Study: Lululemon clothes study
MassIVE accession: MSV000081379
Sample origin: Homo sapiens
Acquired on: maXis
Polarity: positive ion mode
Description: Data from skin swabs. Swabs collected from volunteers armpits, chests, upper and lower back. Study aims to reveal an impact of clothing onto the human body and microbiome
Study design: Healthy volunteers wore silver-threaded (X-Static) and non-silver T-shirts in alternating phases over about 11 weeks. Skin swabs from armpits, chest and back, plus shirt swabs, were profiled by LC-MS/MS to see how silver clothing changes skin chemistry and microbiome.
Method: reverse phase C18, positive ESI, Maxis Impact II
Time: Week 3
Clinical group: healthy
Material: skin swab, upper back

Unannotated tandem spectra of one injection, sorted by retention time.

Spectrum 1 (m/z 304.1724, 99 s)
strong (>30%): 113.060
medium (5-30%): 114.062 137.057 140.100 158.118 162.108 173.091 186.167 197.125 238.004 245.070 255.112 287.148 302.162

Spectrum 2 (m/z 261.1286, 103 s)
strong (>30%): 261.132
medium (5-30%): 113.059 149.100 176.104 207.053 209.084 217.057 225.149 227.159 235.097 236.085 243.060 243.094 245.063

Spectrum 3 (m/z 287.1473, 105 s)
strong (>30%): 113.060
medium (5-30%): 85.098 114.063 121.100 147.076 171.116 173.094 174.998 184.070 200.128 243.023 265.059 269.139 271.120

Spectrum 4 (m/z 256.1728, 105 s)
strong (>30%): 239.149
medium (5-30%): 89.058 133.088 137.099 162.970 163.057 195.064 233.047 236.078 237.031 237.175 239.089 240.156 247.088

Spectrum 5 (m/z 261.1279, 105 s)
strong (>30%): 261.129
medium (5-30%): 85.052 113.059 143.102 165.123 177.014 185.114 201.121 208.140 212.028 227.171 228.120 235.082 249.026

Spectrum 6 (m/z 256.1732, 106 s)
strong (>30%): 133.086 239.149 240.154
medium (5-30%): 105.029 109.095 113.063 129.954 163.102 177.099 203.998 209.124 217.066 217.092 219.107

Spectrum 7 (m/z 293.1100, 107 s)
strong (>30%): 120.081 136.073 165.057 166.089 182.080 202.077 247.085 247.109 275.251 293.111
medium (5-30%): 153.113 171.095 219.083 277.114

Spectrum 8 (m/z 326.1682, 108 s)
strong (>30%): 185.094 326.169
medium (5-30%): 95.055 156.079 169.082 177.070 193.080 193.100 244.145 259.027 282.181 307.120 309.226 324.124

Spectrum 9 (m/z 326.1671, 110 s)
strong (>30%): 326.170
medium (5-30%): 95.062 127.073 152.092 153.062 156.081 170.057 194.094 214.060 227.198 270.937 281.254 298.965 307.185

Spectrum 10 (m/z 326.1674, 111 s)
strong (>30%): 326.171
medium (5-30%): 95.060 96.091 99.083 110.068 113.070 125.066 156.080 164.088 185.050 247.119 264.173 290.067 310.215

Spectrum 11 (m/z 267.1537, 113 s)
strong (>30%): 267.158
medium (5-30%): 84.042 101.922 109.103 121.102 125.099 139.050 153.088 176.115 189.122 193.025 207.090 210.130 219.016

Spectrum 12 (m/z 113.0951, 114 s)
strong (>30%): 113.095
medium (5-30%): 95.085

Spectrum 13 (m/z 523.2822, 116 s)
strong (>30%): 226.153 523.286
medium (5-30%): 116.069 129.101 136.074 156.074 209.095 227.154 231.108 265.107 365.161 437.219 501.537 518.360

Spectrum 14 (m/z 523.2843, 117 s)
strong (>30%): 226.155 523.286
medium (5-30%): 129.103 145.036 183.112 195.080 235.094 265.117 341.212 357.089 375.925 440.958 471.720 472.170

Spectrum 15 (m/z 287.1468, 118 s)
strong (>30%): 113.059 285.131
medium (5-30%): 99.077 139.041 155.085 183.069 183.104 190.131 199.078 221.027 242.117 253.116 257.260 268.164

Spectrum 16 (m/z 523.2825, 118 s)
strong (>30%): 226.154 523.285
medium (5-30%): 129.101 134.049 197.094 254.152 255.023 265.110 280.127 360.216 419.244 422.119 438.373 488.215

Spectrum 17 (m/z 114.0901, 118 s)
strong (>30%): 114.091
medium (5-30%): 113.060 114.054

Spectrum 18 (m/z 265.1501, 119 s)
strong (>30%): 86.097 90.944 109.061 120.078 152.106 174.072 201.044 209.079 211.052 211.107 225.104 229.081 245.097 247.216

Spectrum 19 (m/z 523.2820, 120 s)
strong (>30%): 226.154 523.286
medium (5-30%): 111.063 129.100 259.056 280.131 297.120 299.157 333.680 342.221 360.919 423.214 476.020 521.593

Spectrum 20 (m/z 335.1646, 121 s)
strong (>30%): 335.166
medium (5-30%): 138.042 138.091 140.109 151.059 158.114 159.073 181.097 189.815 209.080 245.079 252.103 316.093 322.162

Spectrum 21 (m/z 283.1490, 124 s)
strong (>30%): 283.150
medium (5-30%): 115.089 133.062 159.117 166.079 187.109 205.195 223.129 231.123 240.077 241.015 245.139 261.057 267.161

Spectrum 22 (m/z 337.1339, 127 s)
strong (>30%): 150.062 159.058 167.071 177.094 192.072 220.065 226.121 243.109 290.204 302.123 307.079 319.126 321.140
medium (5-30%): 162.102

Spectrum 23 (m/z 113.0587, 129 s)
strong (>30%): 113.061 113.097

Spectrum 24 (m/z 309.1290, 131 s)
strong (>30%): 309.129
medium (5-30%): 114.089 139.057 171.108 178.068 193.092 195.097 196.952 211.171 261.981 275.192 291.221 293.099 293.221

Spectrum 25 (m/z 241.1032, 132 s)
strong (>30%): 95.061 159.074 167.110 241.101
medium (5-30%): 122.031 133.069 165.085 165.126 167.066 168.073 174.038 205.083 210.087 223.119

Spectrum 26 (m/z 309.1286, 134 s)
strong (>30%): 309.129
medium (5-30%): 117.097 119.049 123.089 156.074 178.086 184.073 194.164 215.136 233.196 255.160 290.136 291.213 292.111

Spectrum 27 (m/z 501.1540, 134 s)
strong (>30%): 501.154
medium (5-30%): 97.028 116.105 176.099 178.094 184.075 185.083 204.097 211.110 216.052 231.084 241.150 259.142 276.081

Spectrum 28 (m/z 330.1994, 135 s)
strong (>30%): 149.058 200.101 330.197
medium (5-30%): 150.069 152.070 167.073 172.141 179.034 179.111 180.109 213.097 213.161 219.051 268.070

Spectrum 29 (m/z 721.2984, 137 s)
strong (>30%): 185.079 186.082 209.083 243.134 281.105 347.133 501.160
medium (5-30%): 197.133 244.135 317.126 329.070 407.202 502.166 621.481

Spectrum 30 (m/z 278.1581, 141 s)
strong (>30%): 85.040 95.049 113.053 116.985 134.056 137.092 190.048 214.987 240.193 241.138 259.126 260.118 260.149 261.137

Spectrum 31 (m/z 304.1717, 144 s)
strong (>30%): 113.059
medium (5-30%): 86.095 89.062 115.093 143.102 157.091 163.075 184.060 207.062 228.121 229.087 268.171 287.187 304.168

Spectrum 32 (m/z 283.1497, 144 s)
strong (>30%): 259.024 265.136 283.153
medium (5-30%): 86.097 99.040 107.082 125.059 127.040 140.086 152.094 191.110 205.117 209.121 267.076

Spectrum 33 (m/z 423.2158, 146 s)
strong (>30%): 423.220
medium (5-30%): 120.085 154.124 194.081 209.078 217.089 229.135 235.090 236.094 237.120 246.168 353.216 358.170 420.979

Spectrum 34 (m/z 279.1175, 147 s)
strong (>30%): 120.081 121.084 243.124 244.135 261.133 279.120
medium (5-30%): 95.082 107.082 113.059 143.097 151.079 159.098 187.095 208.939

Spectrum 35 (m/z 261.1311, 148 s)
strong (>30%): 151.079 243.122
medium (5-30%): 95.051 101.057 104.095 113.063 139.053 141.091 167.104 187.098 206.125 207.137 209.115 244.123

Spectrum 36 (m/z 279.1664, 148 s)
strong (>30%): 114.052 120.079 143.128 159.100 175.120 202.108 207.135 222.103 243.130 248.116 261.134 262.128 277.141 279.170

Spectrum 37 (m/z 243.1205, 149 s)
strong (>30%): 101.059 127.078 147.135 149.094 168.118 183.142 193.042 207.135 225.145
medium (5-30%): 91.052 98.978 100.047 209.150 220.095

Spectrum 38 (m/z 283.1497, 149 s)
strong (>30%): 283.149
medium (5-30%): 97.062 129.070 141.096 145.093 149.128 154.048 185.079 201.132 205.086 252.094 259.188 268.184 281.150

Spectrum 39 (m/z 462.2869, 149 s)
strong (>30%): 89.056 133.082 177.110 317.185 445.263 446.266 462.290
medium (5-30%): 120.076 175.094 187.068 246.143 339.103 400.291 400.976

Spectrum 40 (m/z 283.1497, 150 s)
strong (>30%): 283.152
medium (5-30%): 172.060 227.123 247.133 265.140 267.206 281.136
weak (<5%): 110.072 165.097 173.136 200.106 229.123 253.062 265.263

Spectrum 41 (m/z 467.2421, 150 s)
strong (>30%): 467.245
medium (5-30%): 106.026 168.069 211.095 267.162 283.155 300.181 335.155 340.837 349.126 373.162 465.257
weak (<5%): 220.095 269.130

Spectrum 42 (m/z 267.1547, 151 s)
strong (>30%): 267.155
medium (5-30%): 97.056 109.063 153.090 166.991 171.064 189.086 209.118 211.087 215.075 222.073 231.148 249.113 249.159

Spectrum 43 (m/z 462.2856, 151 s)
strong (>30%): 173.091 180.080 216.142 265.147 283.145 390.171 413.466 426.460 445.264 446.271 462.284
medium (5-30%): 87.044 101.063 289.110

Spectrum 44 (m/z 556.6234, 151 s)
strong (>30%): 102.057 152.070 217.075 221.128 235.125 281.098 281.136 283.150 297.132 347.147 378.827 486.396 511.460 556.630

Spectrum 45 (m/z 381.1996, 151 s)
strong (>30%): 323.162 363.202 379.152 381.201
medium (5-30%): 137.136 173.119 201.129 214.121 279.164 329.137 334.936 337.156 348.211 362.146

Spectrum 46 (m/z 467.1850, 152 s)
strong (>30%): 467.187
medium (5-30%): 86.097
weak (<5%): 97.038 188.008 200.077 221.084 239.092 265.143 283.147 303.055 305.104 358.147 426.053 449.162

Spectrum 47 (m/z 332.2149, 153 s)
strong (>30%): 149.057 159.077 176.101 330.231
medium (5-30%): 102.089 114.080 116.103 137.068 139.078 171.146 200.105 200.148 237.109 332.212

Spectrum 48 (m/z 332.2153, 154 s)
strong (>30%): 149.059 151.094 156.119 159.076 176.104 177.106 218.097 240.092 277.127 295.134 295.196 297.163 313.139 314.212

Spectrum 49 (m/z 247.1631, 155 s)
strong (>30%): 115.052 211.097 247.166
medium (5-30%): 95.084 99.077 115.093 154.152 160.133 169.083 172.055 173.186 209.081 229.137 230.124

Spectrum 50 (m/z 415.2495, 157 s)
strong (>30%): 86.095 89.059 133.085 154.117 177.091 177.112 202.107 226.107 253.109 354.179 371.233 378.176 397.225 415.255

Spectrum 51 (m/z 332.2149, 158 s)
strong (>30%): 149.060 159.077 176.102
medium (5-30%): 113.068 141.091 159.100 174.152 183.116 187.147 215.127 271.145 299.183 305.081 332.211

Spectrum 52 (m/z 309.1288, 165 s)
strong (>30%): 309.130
medium (5-30%): 113.070 116.106 126.970 169.103 175.152 189.130 210.128 233.120 235.107 248.085 269.137 280.080 291.039

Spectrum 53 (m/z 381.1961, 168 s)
strong (>30%): 345.145 363.152 381.199
medium (5-30%): 108.088 125.159 163.072 173.133 184.046 257.075 267.154 327.136 346.148 364.162 365.189

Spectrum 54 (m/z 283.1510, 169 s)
strong (>30%): 111.044 123.041 162.041 173.096 183.110 225.116 229.118 267.171 283.149
medium (5-30%): 109.066 129.052 145.101 163.077 211.069

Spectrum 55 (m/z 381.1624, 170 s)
strong (>30%): 381.166
medium (5-30%): 121.037 195.067 237.086 257.087 293.925 319.167 321.152 327.129 345.146 345.297 346.145 363.156 364.157

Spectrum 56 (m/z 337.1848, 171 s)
strong (>30%): 337.181
medium (5-30%): 136.031 138.127 139.048 139.110 143.121 156.141 223.081 239.127 241.074 269.114 276.038 283.162 318.232

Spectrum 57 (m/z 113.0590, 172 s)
strong (>30%): 113.060
medium (5-30%): 97.064

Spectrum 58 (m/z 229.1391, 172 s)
strong (>30%): 229.142
medium (5-30%): 105.072 113.093 123.010 149.062 152.121 153.054 167.118 168.070 169.116 183.139 193.081 211.104 227.156

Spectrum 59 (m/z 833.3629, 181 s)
strong (>30%): 309.145
medium (5-30%): 159.136 308.981 310.142 319.693 349.122 414.187 465.878 467.276 517.685 571.518 575.787 748.768 749.412

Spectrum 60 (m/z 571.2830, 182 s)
strong (>30%): 167.072 193.083 285.125 309.144 310.150 553.260
medium (5-30%): 113.063 219.112 222.165 294.122 406.187 502.759 510.168 518.877
